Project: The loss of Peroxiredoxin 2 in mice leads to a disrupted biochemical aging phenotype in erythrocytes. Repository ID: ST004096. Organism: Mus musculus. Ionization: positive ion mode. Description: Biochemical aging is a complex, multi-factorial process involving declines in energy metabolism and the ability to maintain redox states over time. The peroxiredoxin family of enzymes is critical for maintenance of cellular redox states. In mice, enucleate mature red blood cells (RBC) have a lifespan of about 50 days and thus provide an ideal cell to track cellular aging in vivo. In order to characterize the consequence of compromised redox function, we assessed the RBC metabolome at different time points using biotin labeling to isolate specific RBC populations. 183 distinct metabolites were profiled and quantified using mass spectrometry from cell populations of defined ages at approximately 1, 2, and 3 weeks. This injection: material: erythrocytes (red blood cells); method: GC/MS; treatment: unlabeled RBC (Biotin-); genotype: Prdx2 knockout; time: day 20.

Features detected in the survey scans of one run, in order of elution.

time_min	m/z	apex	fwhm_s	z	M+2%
15.55	264.8	1.0e5	3	-	-
15.55	161.1	6.9e4	2	-	-
15.55	131.1	6.3e4	2	-	-
15.56	340.3	1.4e5	3	-	-
15.56	95.3	6.9e4	2	-	-
15.56	250.9	1.1e5	2	-	-
15.56	266.0	1.0e5	3	-	-
15.56	57.1	7.5e4	2	-	-
15.58	132.7	1.4e5	2	-	-
15.58	339.2	7.9e4	3	-	-
15.58	149.1	1.3e5	2	-	-
15.58	210.0	9.2e4	3	-	-
15.58	165.1	6.8e4	4	-	-
15.58	269.1	8.3e4	2	-	-
15.58	354.6	7.5e4	3	-	-
15.58	102.7	7.2e4	1	-	-
15.59	280.5	2.1e5	1	-	-
15.59	145.5	6.8e4	2	-	-
15.59	329.1	6.8e4	2	-	-
15.59	205.9	3.0e5	6	-	-
15.59	399.2	1.1e5	1	-	-
15.60	146.5	1.9e5	2	-	-
15.60	357.1	9.2e4	1	1	-
15.60	134.0	7.6e4	4	-	-
15.60	69.0	6.8e4	1	-	-
15.60	71.1	7.3e4	3	-	-
15.61	311.1	7.4e4	1	-	-
15.61	96.3	1.9e5	2	-	-
15.61	266.2	1.0e5	8	-	-
15.62	339.8	1.1e5	3	-	-
15.62	132.3	9.2e4	3	-	-
15.62	430.2	9.2e4	10	-	-
15.63	197.3	1.0e5	4	-	-
15.63	253.1	9.2e4	4	-	-
15.63	134.0	7.7e4	5	-	-
15.63	387.9	6.9e4	1	-	-
15.63	161.3	6.7e4	2	-	-
15.63	194.1	8.6e4	3	-	-
15.63	357.1	6.5e4	3	-	-
15.64	343.1	1.7e5	6	-	-
15.64	251.1	9.4e4	3	-	-
15.64	239.1	6.7e4	2	-	-
15.65	189.2	8.4e4	5	-	-
15.66	339.0	1.0e5	5	-	-
15.66	279.2	7.3e4	3	-	-
15.66	87.1	6.8e4	1	-	-
15.66	190.3	9.9e4	3	-	-
15.66	431.2	9.5e4	4	1	27
15.66	145.2	8.0e4	4	-	-
15.66	322.9	6.6e4	1	-	-
15.66	96.9	7.2e4	2	-	-
15.66	105.0	6.7e4	1	-	-
15.66	399.0	6.4e4	1	-	-
15.67	254.1	6.4e4	2	-	-
15.67	96.3	1.5e5	3	-	-
15.67	339.9	1.3e5	1	-	-
15.67	314.7	6.9e4	2	-	-
15.68	280.5	2.3e5	2	-	-
15.68	222.2	9.8e4	3	-	-
15.68	268.1	9.2e4	5	-	-
15.68	328.0	1.0e5	2	-	-
15.68	295.1	7.5e4	6	-	-
15.69	220.4	9.3e4	1	-	-
15.69	121.0	8.1e4	2	-	-
15.69	103.1	7.9e4	4	-	-
15.69	293.1	6.3e4	1	-	-
15.69	72.0	1.2e5	4	-	-
15.69	145.8	9.1e4	1	-	-
15.69	97.2	7.5e4	1	-	-
15.70	357.4	6.4e4	2	-	-
15.70	339.5	7.5e4	4	-	-
15.70	223.2	6.6e4	2	-	-
15.71	265.8	9.7e4	2	-	-
15.71	428.6	9.3e4	2	-	-
15.71	325.4	7.3e4	2	-	-
15.71	416.2	6.6e4	1	-	-
15.72	146.2	1.1e5	5	-	-
15.72	357.1	6.4e4	3	-	-
15.72	431.1	1.0e5	3	-	-
15.72	210.2	7.6e4	2	-	-
15.73	265.1	1.5e5	5	-	-
15.73	192.2	1.7e5	3	-	-
15.73	97.1	6.5e4	2	-	-
15.73	279.4	6.6e4	3	-	-
15.74	343.1	1.8e5	8	1	-
15.74	204.5	9.6e4	1	-	-
15.74	118.6	7.5e4	2	-	-
15.74	248.7	1.0e5	1	-	-
15.74	311.2	6.7e4	2	-	-
15.75	401.1	8.2e4	3	-	-
15.75	313.2	6.4e4	2	-	-
15.75	190.1	7.4e4	4	-	-
15.75	400.2	6.3e4	2	-	-
15.76	177.1	1.4e5	9	-	-
15.76	55.2	7.7e4	1	-	-
15.76	339.2	7.5e4	2	-	-
15.76	315.1	6.3e4	3	-	-
15.76	205.8	2.5e5	2	-	-
15.76	119.1	1.1e5	2	-	-
15.76	253.1	1.1e5	4	-	-
15.76	163.1	8.9e4	2	-	-
15.76	96.7	8.5e4	2	-	-
15.76	223.2	7.6e4	2	-	-
15.76	269.1	6.6e4	2	-	-
15.76	239.0	6.3e4	7	-	-
15.77	355.1	1.8e5	10	-	-
15.77	176.4	6.3e4	2	-	-
15.77	219.2	8.5e4	3	-	-
15.78	135.1	1.6e5	3	-	-
15.78	280.5	2.5e5	2	-	-
15.78	205.4	1.8e5	1	-	-
15.78	249.1	1.2e5	9	-	-
15.78	57.1	1.0e5	1	-	-
15.78	251.1	9.7e4	1	-	-
15.78	131.1	8.6e4	2	-	-
15.79	210.1	8.4e4	3	-	-
15.80	204.3	8.5e4	2	-	-
15.80	415.6	8.1e4	2	-	-
15.80	279.7	6.8e4	2	-	-
15.80	223.0	6.3e4	2	-	-
15.80	278.6	6.5e4	2	-	-
15.81	489.1	6.6e4	3	-	-
15.81	325.4	1.1e5	1	-	-
15.81	105.1	7.1e4	5	-	-
15.82	72.1	1.3e5	3	-	-
15.82	280.1	1.0e5	3	-	-
15.82	269.3	7.3e4	2	-	-
15.83	266.1	8.5e4	3	-	-
15.83	430.2	1.0e5	2	-	-
15.84	190.7	1.8e5	1	-	-
15.84	194.1	9.8e4	3	-	-
15.84	354.6	1.1e5	2	-	-
15.84	111.1	6.7e4	2	-	-
15.85	135.5	6.5e4	3	-	-
15.86	339.2	8.4e4	1	-	-
15.86	134.1	7.4e4	3	-	-
15.86	102.9	7.2e4	2	-	-
15.86	279.1	8.1e4	2	-	-
15.86	266.4	1.1e5	2	-	-
15.86	146.1	8.8e4	11	-	-
15.86	131.1	7.4e4	3	-	-
15.86	339.6	6.6e4	4	-	-
15.87	205.9	2.8e5	2	-	-
15.87	204.6	1.3e5	6	-	-
15.87	72.3	2.2e5	3	-	-
15.88	119.2	1.0e5	2	-	-
15.88	95.3	8.1e4	2	-	-
15.89	267.1	2.7e5	7	-	-
15.89	279.6	8.7e4	4	-	-
15.89	250.8	8.1e4	6	-	-
15.89	313.1	6.9e4	2	-	-
15.90	399.2	9.9e4	2	-	-
15.90	431.2	8.8e4	6	-	-
15.90	223.1	6.4e4	2	-	-
15.90	356.2	9.2e4	2	-	-
15.91	195.1	1.1e5	2	-	-
15.91	340.2	9.7e4	3	-	-
15.91	117.1	9.5e4	2	-	-
15.91	96.8	6.3e4	1	-	-
15.91	196.9	8.8e4	2	-	-
15.91	268.2	9.1e4	4	-	-
15.91	428.4	7.2e4	2	-	-
15.92	95.6	1.1e5	3	-	-
15.92	265.3	7.2e4	2	-	-
15.92	97.1	1.1e5	1	-	-
15.93	72.3	2.5e5	4	-	-
15.93	132.3	1.0e5	2	-	-
15.93	280.0	9.6e4	2	-	-
15.93	295.1	8.1e4	4	-	-
15.93	313.3	6.9e4	3	-	-
15.93	311.3	2.3e5	2	-	-
15.93	148.1	1.7e5	5	-	-
15.93	55.1	1.2e5	3	-	-
15.93	165.1	6.9e4	3	-	-
15.94	190.3	9.5e4	1	-	-
15.94	265.0	1.4e5	2	-	-
15.94	129.1	7.1e4	2	-	-
15.95	205.7	1.8e5	2	-	-
15.95	252.7	9.3e4	1	-	-
15.95	279.0	8.3e4	2	-	-
15.96	312.3	6.9e4	3	-	-
15.96	415.1	1.3e5	2	-	-
15.96	399.0	6.7e4	3	-	-
15.96	71.9	1.4e5	4	-	-
15.96	57.1	7.9e4	2	-	-
15.96	428.4	7.4e4	2	-	-
15.97	266.2	9.4e4	2	-	-
15.97	204.0	8.4e4	2	-	-
15.97	179.1	8.4e4	2	-	-
15.97	328.1	7.8e4	2	-	-
15.97	97.0	1.1e5	1	-	-
15.97	279.6	7.7e4	2	-	-
15.98	132.3	1.1e5	1	-	-
15.98	103.1	8.0e4	2	-	-
15.98	280.0	1.5e5	1	-	-
15.98	401.1	1.1e5	3	1	-
15.98	70.8	6.3e4	1	-	-
15.98	118.5	6.3e4	2	-	-
15.99	248.8	8.8e4	2	-	-
15.99	326.4	9.2e4	5	-	-
